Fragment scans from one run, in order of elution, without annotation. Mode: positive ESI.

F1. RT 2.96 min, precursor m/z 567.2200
(142.0485 7)
(208.0600 5)
(209.1020 9)
(212.1350 7)
(225.1097 5)
(242.1399 100)
(249.0145 9)
(252.0480 5)
(252.0598 5)
(261.0879 9)
(270.0595 9)
(307.1625 8)
(310.2249 6)
(320.1126 5)
(358.1597 6)
(369.1676 7)
(405.1829 6)
(405.1990 5)
(526.1271 5)
(549.1889 5)
(551.2038 5)
(567.2137 6)

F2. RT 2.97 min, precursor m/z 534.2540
(113.0887 54)
(120.0774 49)
(126.0641 42)
(142.0858 58)
(150.0479 47)
(211.1502 74)
(225.1096 47)
(242.1257 54)
(243.1368 85)
(247.1306 59)
(262.0467 45)
(298.1789 44)
(312.1591 62)
(337.1866 67)
(344.0198 48)
(358.1510 60)
(383.1114 47)
(398.0892 45)
(421.0681 53)
(454.7297 48)
(516.1957 51)
(534.2576 100)

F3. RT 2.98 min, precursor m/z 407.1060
(86.1020 69)
(99.0200 48)
(130.0493 78)
(140.0694 69)
(146.0648 50)
(159.0526 58)
(164.0735 83)
(167.0782 52)
(200.1261 43)
(203.1018 48)
(218.0877 60)
(223.0093 50)
(233.1670 44)
(242.1110 47)
(243.1414 46)
(256.1436 57)
(261.0624 100)
(273.9381 68)
(292.1786 70)
(314.1038 49)
(329.3140 63)
(333.0933 50)

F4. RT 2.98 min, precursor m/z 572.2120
(191.0582 9)
(212.0606 27)
(242.0930 100)
(243.0891 17)
(244.1014 7)
(261.0954 6)
(290.1197 7)
(312.1553 7)
(314.2036 7)
(315.1206 68)
(315.1451 11)
(344.1811 13)
(362.1642 6)
(388.1498 19)
(389.1805 15)
(392.2455 12)
(472.1224 8)
(483.1751 12)
(491.6932 9)
(514.1332 11)
(528.2167 8)
(555.3199 7)

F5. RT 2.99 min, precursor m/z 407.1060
(70.0705 55)
(86.0974 43)
(120.0760 51)
(120.0841 64)
(122.0634 46)
(130.0522 49)
(140.0737 47)
(147.0770 83)
(148.0223 41)
(204.0649 62)
(234.0722 42)
(242.0445 45)
(243.0556 79)
(245.0884 56)
(261.0667 79)
(275.1232 100)
(343.1733 53)
(347.1194 52)
(357.9758 51)
(362.1910 57)
(371.1902 44)
(372.1985 47)

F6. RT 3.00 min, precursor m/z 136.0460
(50.0174 6)
(64.0166 4)
(65.0345 9)
(65.0445 6)
(67.0286 5)
(80.0507 8)
(91.0555 100)
(92.0618 10)
(93.0543 9)
(94.0686 7)
(95.0778 9)
(107.0534 55)
(118.0323 4)
(120.0863 4)
(121.0813 9)
(121.0880 11)
(121.0934 9)
(122.0740 4)
(132.0828 6)
(134.0942 4)

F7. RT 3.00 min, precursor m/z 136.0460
(65.0359 8)
(65.0394 20)
(77.0435 23)
(78.0386 6)
(79.0591 30)
(91.0528 100)
(91.0605 49)
(91.0663 18)
(92.0280 7)
(92.0566 27)
(93.0479 10)
(94.9614 8)
(95.0501 6)
(104.0489 8)
(107.0435 17)
(107.0482 37)
(108.0536 12)
(108.0707 15)
(120.0811 9)
(121.0922 9)
(122.0859 7)
(134.0595 6)

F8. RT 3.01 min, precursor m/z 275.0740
(121.0908 17)
(122.1046 15)
(129.0703 26)
(130.0658 19)
(130.0758 17)
(139.0718 47)
(139.0770 23)
(144.0459 18)
(146.0608 12)
(155.0663 12)
(156.0834 100)
(158.0983 16)
(160.1090 16)
(167.0756 19)
(168.0838 35)
(168.0951 16)
(169.0735 18)
(184.0758 43)
(184.0865 25)
(196.0886 20)
(213.0882 12)
(214.0269 14)

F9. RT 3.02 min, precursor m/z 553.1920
(114.0601 15)
(181.0566 32)
(182.0789 15)
(184.1527 14)
(207.0704 15)
(208.0607 36)
(307.1635 14)
(322.1822 14)
(324.1342 16)
(347.2239 24)
(355.1817 14)
(362.1106 19)
(365.1228 17)
(406.2237 21)
(407.1594 16)
(408.2064 15)
(432.2433 18)
(450.1276 26)
(467.7412 19)
(494.1890 15)
(535.2544 20)
(553.2001 100)

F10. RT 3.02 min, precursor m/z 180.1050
(65.0376 7)
(77.0353 12)
(79.0575 21)
(91.0533 16)
(92.0525 7)
(93.0669 10)
(103.0573 14)
(105.0670 36)
(105.0731 51)
(107.0503 7)
(107.0783 7)
(108.0798 7)
(110.0605 8)
(119.0906 16)
(121.0665 17)
(121.0722 10)
(121.1036 100)
(122.0682 13)
(124.0873 8)
(133.0749 11)
(152.0704 12)
(163.0127 13)

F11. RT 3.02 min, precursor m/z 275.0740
(93.0704 14)
(129.0710 32)
(129.0781 14)
(131.0525 13)
(139.0721 35)
(139.0791 11)
(145.0903 11)
(146.0651 29)
(156.0823 100)
(158.0370 19)
(158.0979 19)
(164.1071 16)
(168.0808 15)
(169.0761 16)
(184.0694 15)
(184.0791 20)
(184.1010 15)
(185.0862 15)
(194.0941 11)
(201.1221 17)
(202.0879 17)
(214.0274 11)

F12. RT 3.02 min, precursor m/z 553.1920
(127.0399 61)
(135.1235 70)
(162.0299 76)
(180.0811 55)
(188.1147 85)
(207.0635 73)
(208.0744 67)
(229.1480 57)
(231.0773 64)
(264.1293 51)
(273.1231 49)
(275.0503 63)
(275.1224 49)
(337.1778 100)
(360.1545 57)
(408.1932 64)
(417.1791 79)
(465.1341 61)
(482.2378 51)
(497.7703 58)
(510.3182 100)
(517.2439 61)

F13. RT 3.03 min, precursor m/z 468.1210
(73.0177 5)
(109.0244 4)
(133.0435 100)
(134.0520 9)
(136.0820 4)
(146.0556 15)
(146.0625 30)
(146.0741 4)
(147.0691 4)
(149.0503 9)
(174.0610 8)
(175.0591 6)
(181.1033 8)
(192.0744 8)
(327.1999 4)

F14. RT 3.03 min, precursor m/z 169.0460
(94.0552 9)
(94.0618 5)
(111.0177 6)
(115.0542 100)
(115.0615 40)
(116.0511 9)
(116.0560 9)
(123.0794 5)
(127.0420 6)
(127.0640 4)
(142.0645 15)

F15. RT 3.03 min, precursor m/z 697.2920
(208.0594 18)
(220.0704 8)
(229.1585 14)
(251.0861 6)
(307.1685 100)
(308.1788 9)
(310.1839 9)
(319.1674 7)
(337.1763 29)
(338.1797 11)
(355.1861 14)
(376.1121 9)
(391.2187 7)
(418.1345 5)
(499.2577 7)
(517.2543 5)
(524.2171 6)
(535.2588 9)
(654.3126 5)
(679.2550 10)
(679.2835 10)
(680.3117 9)

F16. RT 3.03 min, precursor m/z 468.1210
(133.0409 81)
(133.0487 100)
(133.0576 29)
(134.0473 10)
(146.0546 19)
(146.0648 35)
(153.0777 9)
(157.1007 9)
(174.0568 17)
(180.0707 9)
(187.1225 17)
(198.0821 9)
(208.0670 8)
(300.0822 8)
(308.1638 9)
(315.1416 9)
(321.0782 18)
(322.1199 19)
(333.1378 10)
(335.1810 9)
(369.1683 11)
(468.1176 18)

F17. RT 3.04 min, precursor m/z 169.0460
(95.0905 4)
(115.0547 100)
(115.0610 28)
(116.0495 7)
(116.0596 7)
(128.0501 4)
(140.0474 9)
(141.0814 4)
(142.0649 17)
(142.0732 4)
(152.0566 7)

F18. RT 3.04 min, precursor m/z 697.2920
(208.0618 29)
(212.1315 9)
(229.1507 6)
(238.0774 15)
(294.1968 6)
(307.1653 100)
(307.1795 26)
(308.1748 22)
(319.1743 6)
(337.1651 18)
(337.1802 18)
(337.1906 7)
(355.1855 12)
(355.2041 14)
(453.2154 6)
(470.7032 6)
(517.2347 11)
(535.2629 6)
(606.2674 6)
(616.6421 11)
(679.3006 43)
(680.3070 7)

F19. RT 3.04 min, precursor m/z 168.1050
(55.0548 7)
(69.0480 14)
(78.0389 10)
(83.0877 9)
(85.9774 7)
(86.0548 9)
(86.0618 7)
(86.0997 7)
(93.0353 8)
(109.0493 7)
(114.0493 11)
(115.0517 100)
(115.0592 30)
(116.0486 19)
(120.0800 13)
(123.0833 7)
(127.0518 34)
(129.0580 7)
(130.0711 8)
(140.0647 10)
(141.0591 23)
(142.0698 21)

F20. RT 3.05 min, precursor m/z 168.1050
(110.0390 6)
(115.0589 100)
(118.0559 6)
(141.0530 4)
(141.0770 4)
(142.0547 4)
(150.0967 4)
(152.0551 5)

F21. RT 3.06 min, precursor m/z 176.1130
(54.0382 10)
(83.0812 8)
(91.0525 18)
(92.0482 5)
(93.0585 6)
(94.0672 100)
(105.0639 8)
(106.0524 10)
(107.0475 10)
(109.0368 10)
(109.0437 11)
(116.0594 6)
(119.0845 6)
(130.0723 6)
(131.0928 6)
(133.0500 8)
(146.0964 9)
(147.0766 6)
(147.0906 6)
(160.1147 9)
(161.0688 15)
(162.0632 5)

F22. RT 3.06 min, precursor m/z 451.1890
(114.0998 40)
(127.0792 64)
(155.0914 100)
(160.0872 52)
(181.0857 41)
(195.1018 77)
(202.1139 59)
(207.0705 73)
(217.1117 39)
(257.1178 42)
(284.1612 57)
(301.1438 42)
(323.0694 45)
(341.6794 67)
(346.1081 58)
(352.1883 40)
(354.1282 43)
(363.1877 71)
(391.1635 66)
(417.1331 40)
(434.1877 46)
(435.2365 47)

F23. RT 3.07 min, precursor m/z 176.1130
(62.9961 10)
(77.0426 12)
(79.0540 10)
(89.0366 16)
(93.0204 12)
(94.0649 100)
(94.0724 20)
(104.0526 16)
(105.0721 8)
(107.0900 7)
(109.0451 36)
(117.0652 10)
(120.0787 13)
(133.0700 8)
(134.0503 7)
(134.0651 11)
(134.0921 10)
(146.0993 12)
(148.1118 7)
(160.0641 8)
(161.0613 15)
(161.0700 18)

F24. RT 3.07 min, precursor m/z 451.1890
(126.0831 55)
(149.0781 63)
(157.0888 57)
(188.1301 58)
(199.1458 57)
(203.0848 68)
(216.1196 91)
(249.0936 49)
(250.1650 49)
(258.1005 70)
(293.1756 57)
(309.1096 87)
(339.1641 100)
(383.1173 60)
(390.1652 55)
(392.1380 54)
(404.2063 55)
(407.2594 54)
(409.1786 51)
(416.1556 52)
(429.1777 61)
(435.0996 54)

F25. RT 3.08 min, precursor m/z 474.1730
(106.0644 11)
(123.0745 13)
(134.0656 16)
(136.0741 14)
(143.0700 21)
(148.0693 11)
(152.0695 100)
(152.0855 32)
(170.0827 69)
(175.1216 11)
(197.1275 15)
(201.1344 21)
(230.1584 13)
(284.1560 11)
(313.1239 15)
(323.1631 11)
(358.1974 12)
(371.2591 11)
(433.1966 12)
(456.1894 30)
(457.1991 15)
(458.2918 19)

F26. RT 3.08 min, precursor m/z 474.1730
(86.0964 16)
(108.0824 34)
(125.0611 17)
(127.0477 19)
(145.0580 12)
(152.0701 100)
(152.0805 21)
(157.1413 11)
(170.0734 13)
(170.0800 34)
(201.1226 40)
(213.0844 14)
(216.0402 13)
(222.1230 16)
(225.1265 13)
(278.1609 26)
(287.1551 15)
(314.1175 17)
(338.8264 11)
(383.2139 14)
(385.1916 12)
(456.1929 14)

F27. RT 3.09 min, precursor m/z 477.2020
(110.0633 19)
(145.1084 15)
(147.0500 24)
(166.1258 13)
(192.0383 13)
(217.1027 18)
(221.0840 43)
(221.0943 43)
(239.1098 15)
(253.1503 19)
(253.1992 19)
(255.0856 13)
(277.1943 15)
(315.0883 13)
(315.1494 19)
(315.1696 100)
(326.1208 15)
(333.1974 20)
(416.1533 13)
(428.1001 13)
(429.1783 15)
(431.1802 21)

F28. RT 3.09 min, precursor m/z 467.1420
(86.0974 6)
(108.0498 6)
(129.1007 6)
(129.1074 6)
(134.0682 6)
(136.0421 26)
(148.0791 5)
(149.0781 13)
(152.0695 14)
(154.0496 10)
(170.0808 10)
(214.0480 6)
(249.0647 5)
(268.1063 6)
(290.1674 5)
(306.1859 7)
(359.1281 5)
(385.0266 7)
(395.2069 6)
(407.2002 7)
(448.2270 5)
(467.1452 100)

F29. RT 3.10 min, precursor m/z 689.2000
(166.0345 22)
(197.1646 20)
(207.0823 21)
(229.1609 26)
(310.2159 22)
(370.1362 19)
(397.1908 19)
(462.1840 15)
(469.1775 21)
(487.1423 33)
(494.1984 25)
(511.2227 50)
(512.2148 23)
(524.4918 17)
(527.1462 65)
(527.1696 70)
(543.2562 15)
(555.2031 100)
(555.2268 31)
(601.1904 16)
(658.7708 15)
(666.6653 15)

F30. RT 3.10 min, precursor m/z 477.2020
(113.0713 16)
(211.1476 22)
(217.0949 28)
(217.1093 21)
(217.1208 22)
(218.1209 19)
(221.0785 15)
(222.0921 13)
(232.0877 13)
(242.0683 12)
(267.1051 14)
(283.1330 12)
(295.1376 15)
(299.1776 29)
(315.1782 100)
(316.1542 16)
(316.1806 53)
(323.1667 19)
(355.1638 12)
(365.1519 26)
(417.2073 18)
(461.2307 24)

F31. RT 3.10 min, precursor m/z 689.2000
(186.0786 4)
(229.1564 11)
(230.1579 5)
(284.3539 4)
(301.0566 5)
(371.9872 3)
(441.1855 3)
(461.2707 6)
(474.2196 3)
(492.1418 5)
(511.2339 11)
(527.1392 5)
(527.1633 16)
(552.3444 5)
(555.1985 9)
(555.2174 6)
(556.2334 7)
(584.3163 3)
(614.3245 8)
(615.3054 4)
(636.2429 4)
(689.2021 100)

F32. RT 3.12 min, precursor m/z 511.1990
(100.1037 31)
(104.1159 26)
(183.0678 71)
(184.0657 37)
(184.0721 100)
(197.1344 29)
(213.0846 30)
(238.1236 29)
(289.0980 46)
(297.1909 29)
(325.1309 43)
(325.1935 33)
(329.1296 37)
(331.1251 26)
(396.2276 73)
(398.1919 30)
(409.2038 52)
(419.1771 58)
(425.1012 32)
(438.6866 41)
(450.1679 56)
(454.2932 33)

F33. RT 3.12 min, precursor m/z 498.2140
(114.0955 14)
(116.0756 11)
(137.0871 10)
(144.1077 24)
(167.0422 10)
(183.1476 12)
(188.0454 12)
(215.1482 23)
(254.0985 14)
(268.1702 11)
(272.1647 10)
(280.1781 10)
(288.1545 14)
(337.2101 17)
(347.0660 11)
(364.1382 12)
(385.2116 100)
(385.2317 11)
(422.1952 12)
(440.2832 15)
(455.1252 16)
(480.2360 31)

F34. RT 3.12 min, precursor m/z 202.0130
(130.0679 4)
(131.0619 49)
(156.0815 7)
(157.0725 6)
(158.0759 4)
(175.0325 100)

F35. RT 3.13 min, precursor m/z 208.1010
(80.0505 100)
(81.0338 64)
(81.0398 29)
(83.0800 12)
(83.0865 32)
(84.9579 61)
(84.9651 17)
(102.9741 9)
(108.0398 20)
(108.0489 58)
(109.0358 11)
(109.0816 10)
(119.0489 15)
(122.1054 14)
(127.0858 14)
(134.0656 21)
(135.0395 17)
(146.0955 10)
(148.0424 11)
(149.0291 22)
(158.0872 9)
(174.1147 9)

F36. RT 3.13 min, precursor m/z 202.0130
(91.0630 4)
(111.0012 7)
(120.0897 5)
(129.0736 4)
(131.0633 31)
(144.0835 6)
(148.0866 4)
(156.0668 4)
(156.0765 4)
(159.0945 5)
(161.1179 7)
(175.0330 100)
(176.0363 7)

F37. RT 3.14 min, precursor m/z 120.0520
(65.0391 25)
(77.0383 100)
(77.0447 52)
(79.0589 17)
(80.0497 9)
(80.0629 6)
(86.9180 7)
(91.0550 52)
(91.0641 14)
(92.0482 7)
(92.0561 10)
(93.0665 6)
(102.0492 8)
(102.1084 8)
(103.0486 18)
(103.0568 90)
(104.0486 7)
(104.0591 15)
(106.0578 6)
(117.0626 6)
(118.0614 18)
(118.0670 40)

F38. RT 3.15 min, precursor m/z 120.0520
(77.0396 100)
(78.0475 9)
(79.0584 10)
(91.0530 57)
(91.0614 9)
(102.0450 6)
(103.0522 54)
(103.0614 15)
(105.0709 13)
(106.0674 7)
(120.0550 7)

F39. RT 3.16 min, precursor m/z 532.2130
(199.1158 24)
(206.1256 18)
(208.1325 64)
(209.1347 24)
(211.1085 18)
(230.1530 22)
(245.0829 17)
(252.1732 18)
(262.0818 33)
(265.0187 18)
(272.1055 32)
(285.1964 17)
(288.1081 18)
(360.1822 24)
(370.1868 100)
(371.1152 18)
(371.1906 24)
(444.1585 25)
(473.1400 67)
(474.1510 26)
(514.2382 69)
(514.2753 27)

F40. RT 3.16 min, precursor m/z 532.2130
(129.1057 27)
(140.0702 24)
(143.1189 33)
(156.0920 28)
(159.1035 28)
(177.0570 33)
(190.1309 29)
(197.0508 39)
(199.1010 27)
(208.1349 61)
(268.1392 32)
(318.1014 25)
(352.1778 30)
(370.1669 37)
(370.1915 100)
(400.4803 32)
(460.2299 25)
(473.0934 26)
(473.1324 45)
(474.1554 28)
(514.2335 75)
(532.2207 69)

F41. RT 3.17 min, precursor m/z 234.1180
(95.0599 12)
(115.0573 22)
(117.0728 24)
(120.0821 12)
(124.0793 17)
(136.0613 12)
(145.0791 24)
(146.0998 15)
(152.0722 100)
(153.0718 14)
(158.0974 32)
(158.1057 12)
(159.1069 95)
(160.1129 35)
(161.1268 15)
(164.1074 15)
(174.1279 22)
(188.1398 80)
(188.1523 50)
(189.1469 15)
(189.1583 13)
(216.1430 30)

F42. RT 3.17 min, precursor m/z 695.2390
(194.1213 56)
(199.0525 34)
(207.0704 34)
(208.0639 32)
(229.1602 47)
(244.1384 40)
(286.0029 41)
(293.1070 32)
(336.1870 33)
(352.1053 100)
(394.1230 32)
(467.0793 35)
(473.1298 32)
(498.1483 31)
(509.2765 77)
(512.8601 33)
(533.2157 35)
(582.2811 35)
(673.8348 33)
(675.9994 33)
(677.2498 65)
(678.2734 37)

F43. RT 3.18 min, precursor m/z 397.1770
(120.0820 91)
(123.0832 40)
(144.1081 56)
(145.0797 48)
(152.0370 39)
(161.0446 52)
(181.0764 67)
(183.0823 46)
(186.1093 44)
(191.0821 44)
(206.0783 55)
(219.0613 62)
(237.1261 100)
(249.1714 45)
(251.0920 40)
(252.1231 52)
(263.0502 47)
(282.1210 63)
(339.1217 69)
(343.1701 59)
(352.0279 46)
(386.1880 70)

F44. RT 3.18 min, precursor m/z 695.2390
(109.0331 43)
(172.0374 34)
(173.0957 31)
(175.1213 48)
(251.0886 30)
(268.0864 43)
(288.0873 38)
(310.1780 30)
(316.0816 35)
(331.1175 35)
(367.1854 35)
(373.6586 31)
(424.1897 43)
(462.1331 79)
(491.2205 34)
(498.1460 70)
(534.7729 32)
(573.2583 50)
(615.2821 37)
(635.3212 40)
(678.3067 75)
(680.3472 100)

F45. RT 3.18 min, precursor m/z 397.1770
(84.0865 59)
(112.0975 81)
(144.1037 69)
(149.0952 52)
(158.0842 54)
(165.0582 71)
(166.0838 59)
(186.1083 80)
(189.1085 81)
(219.1098 82)
(224.0113 57)
(236.1056 65)
(237.1280 53)
(239.1247 59)
(247.0658 72)
(256.9831 57)
(278.0870 59)
(300.6894 100)
(325.1342 54)
(339.1040 70)
(361.2064 67)
(397.1746 74)

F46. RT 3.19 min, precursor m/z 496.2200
(133.0854 16)
(147.0541 17)
(156.0783 12)
(175.0472 17)
(270.1397 11)
(275.1236 11)
(281.0850 18)
(325.1053 47)
(335.1252 11)
(350.1071 23)
(351.0868 52)
(370.1269 13)
(383.1630 13)
(407.1618 14)
(408.1438 85)
(409.1522 29)
(425.1636 20)
(425.1864 17)
(478.2421 61)
(479.2213 100)
(480.2193 30)
(496.2145 24)

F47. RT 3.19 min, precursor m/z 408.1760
(86.0971 12)
(120.0761 32)
(120.0816 100)
(144.1046 12)
(148.0605 20)
(149.1008 8)
(154.0869 9)
(156.1056 8)
(162.0719 7)
(175.1225 13)
(176.1146 9)
(183.0617 8)
(211.1151 8)
(220.0946 7)
(233.1591 10)
(234.1842 8)
(247.0635 21)
(263.1546 13)
(295.1385 12)
(323.0505 8)
(349.1703 9)
(365.2802 9)

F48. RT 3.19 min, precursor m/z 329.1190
(91.0530 7)
(101.0162 9)
(116.0679 10)
(119.0516 20)
(120.0814 9)
(125.0994 9)
(130.0513 8)
(132.1030 6)
(136.0773 100)
(147.0297 7)
(156.0813 6)
(173.0371 8)
(175.0430 6)
(183.0981 5)
(186.0195 7)
(189.1296 5)
(198.1511 10)
(205.1786 6)
(217.0308 6)
(221.1370 7)
(226.0627 6)
(299.1406 5)

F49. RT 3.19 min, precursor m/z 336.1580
(86.0979 29)
(103.0560 13)
(116.0249 12)
(120.0812 100)
(121.0932 11)
(147.0668 16)
(152.0659 11)
(161.0739 11)
(162.1240 11)
(172.1247 17)
(175.0357 15)
(184.0659 15)
(190.0365 14)
(199.8806 13)
(207.0665 27)
(236.1047 11)
(236.1261 18)
(265.1121 11)
(270.1914 11)
(277.1195 13)
(278.1443 12)
(293.1432 13)

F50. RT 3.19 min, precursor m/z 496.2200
(146.1172 21)
(192.0765 24)
(290.1756 28)
(298.2054 23)
(311.0847 21)
(325.1047 48)
(325.1288 29)
(326.1254 16)
(351.0930 68)
(352.0854 19)
(382.1624 26)
(408.1464 100)
(408.1676 25)
(409.1542 52)
(425.1590 20)
(425.1763 23)
(455.0642 17)
(478.2047 16)
(478.2289 45)
(479.1997 30)
(479.2152 44)
(479.2356 56)

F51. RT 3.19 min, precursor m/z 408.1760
(86.0985 19)
(120.0816 100)
(121.0854 6)
(129.1056 8)
(130.0541 7)
(136.0750 6)
(141.1104 10)
(148.0616 11)
(161.0679 8)
(175.1212 7)
(214.0223 9)
(233.1657 18)
(246.0527 8)
(247.0615 20)
(247.1962 6)
(265.1368 7)
(277.1238 6)
(287.1650 6)
(294.0703 5)
(295.1314 6)
(324.1961 5)
(348.1371 8)

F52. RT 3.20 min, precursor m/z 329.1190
(72.0830 8)
(91.0559 30)
(104.1065 12)
(116.0673 9)
(116.1077 7)
(119.0513 24)
(120.0829 30)
(125.0621 7)
(126.0223 8)
(136.0408 8)
(136.0750 100)
(144.0842 7)
(147.0223 13)
(157.0148 13)
(168.0898 7)
(171.0252 23)
(173.0485 12)
(186.0049 10)
(199.1849 8)
(205.1696 8)
(218.0773 14)
(271.1143 8)

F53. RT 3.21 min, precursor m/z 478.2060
(70.0692 10)
(120.0801 16)
(130.0683 10)
(138.0936 5)
(152.0446 6)
(155.0866 6)
(172.0823 7)
(199.1092 9)
(207.1102 5)
(217.0980 11)
(217.1187 100)
(218.1244 15)
(227.1269 5)
(229.0868 5)
(234.1247 28)
(245.1405 5)
(263.0898 8)
(308.0890 6)
(315.1355 5)
(328.1371 7)
(348.1241 4)
(419.1926 9)

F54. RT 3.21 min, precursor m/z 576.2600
(132.1028 23)
(148.0684 38)
(169.1320 24)
(187.1124 59)
(187.1402 38)
(193.0942 27)
(215.1079 27)
(215.1409 52)
(231.1163 21)
(251.0933 100)
(261.1437 76)
(284.1637 26)
(298.1361 29)
(298.1496 57)
(299.1440 20)
(316.1538 55)
(362.2009 41)
(397.1318 19)
(411.2163 31)
(411.2359 29)
(558.2188 19)
(576.2587 30)

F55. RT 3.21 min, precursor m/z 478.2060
(70.0652 6)
(116.0925 5)
(120.0816 29)
(120.0910 4)
(121.0815 7)
(147.0330 7)
(152.0756 5)
(156.0773 5)
(175.0921 8)
(187.1048 5)
(193.0206 5)
(213.1749 6)
(217.0968 6)
(217.1196 100)
(234.1262 36)
(234.1382 7)
(244.1399 5)
(257.1293 5)
(262.1210 6)
(305.1034 6)
(364.1649 5)
(381.1704 6)

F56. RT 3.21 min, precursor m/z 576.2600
(142.0961 13)
(148.0610 18)
(156.0850 11)
(169.1348 16)
(187.1448 39)
(215.1046 44)
(215.1154 43)
(215.1388 16)
(215.1497 24)
(251.0930 100)
(251.1084 18)
(261.1481 28)
(298.1352 45)
(298.1471 21)
(298.1613 12)
(316.1381 12)
(316.1596 60)
(346.6613 11)
(396.1602 14)
(411.2283 30)
(516.2657 13)
(576.2593 12)

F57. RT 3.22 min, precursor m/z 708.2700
(528.2203 100)
(529.2186 29)
(690.2709 13)
(691.2661 7)

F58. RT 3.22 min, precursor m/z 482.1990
(84.0879 12)
(91.0630 12)
(121.1046 15)
(122.0241 100)
(134.0866 20)
(140.0365 49)
(154.0924 16)
(160.0796 14)
(169.1050 14)
(171.1563 12)
(196.0684 15)
(213.1245 75)
(222.1109 17)
(255.1370 13)
(266.0627 15)
(338.2500 14)
(386.1357 26)
(394.1282 20)
(400.1369 17)
(419.2280 12)
(439.2404 13)
(482.2015 29)

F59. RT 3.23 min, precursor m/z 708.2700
(318.1082 7)
(383.1150 4)
(528.2146 97)
(528.2309 38)
(529.2192 37)
(530.2324 5)
(690.2626 14)
(690.2897 4)
(691.2690 7)
(691.3009 6)
(708.2805 100)

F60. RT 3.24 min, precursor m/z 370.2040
(111.0444 15)
(112.0729 36)
(114.0919 40)
(116.0698 18)
(128.0695 31)
(128.0784 14)
(130.0945 11)
(182.1598 20)
(188.0563 13)
(196.1311 21)
(196.1421 13)
(209.1712 13)
(210.1546 100)
(224.1294 13)
(226.1418 25)
(226.1572 20)
(227.1721 12)
(240.1217 29)
(258.2184 14)
(288.1219 11)
(306.1765 11)
(325.1483 15)

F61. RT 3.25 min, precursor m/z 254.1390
(86.0090 12)
(94.0647 16)
(97.0779 24)
(99.0986 17)
(100.0781 26)
(102.0544 14)
(109.1021 21)
(110.0659 17)
(122.0879 21)
(122.0967 19)
(122.9809 17)
(123.0843 15)
(125.0700 14)
(128.0759 16)
(132.0108 100)
(157.0843 19)
(163.1186 18)
(190.1344 22)
(210.1610 23)
(213.1017 14)
(225.1525 12)
(227.0758 15)

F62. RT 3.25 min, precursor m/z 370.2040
(111.0432 17)
(111.0507 19)
(112.0793 18)
(114.0937 99)
(128.0700 53)
(130.0841 33)
(178.1259 16)
(182.0943 16)
(182.1556 55)
(182.1621 32)
(196.1403 26)
(209.1589 19)
(209.1697 33)
(210.1463 80)
(210.1571 100)
(222.1144 22)
(226.1466 93)
(227.1737 24)
(283.1616 20)
(311.2197 26)
(329.0407 17)
(353.2140 19)

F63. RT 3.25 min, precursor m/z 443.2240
(70.0634 13)
(140.0811 4)
(169.1435 5)
(172.0384 4)
(183.1097 6)
(185.1759 5)
(201.1169 7)
(201.1259 24)
(211.1206 5)
(215.1409 100)
(216.1367 5)
(259.1100 4)
(293.1524 4)
(443.2290 5)

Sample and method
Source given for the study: cover crops
Preparation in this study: Root exudates analyzed by UPLC coupled to Xevo G2-XS Q-TOF mass spectrometer in fast DDA mode.
Material: root exudate
Dataset: CoverCrop RootExudates LCMS/MS DDA
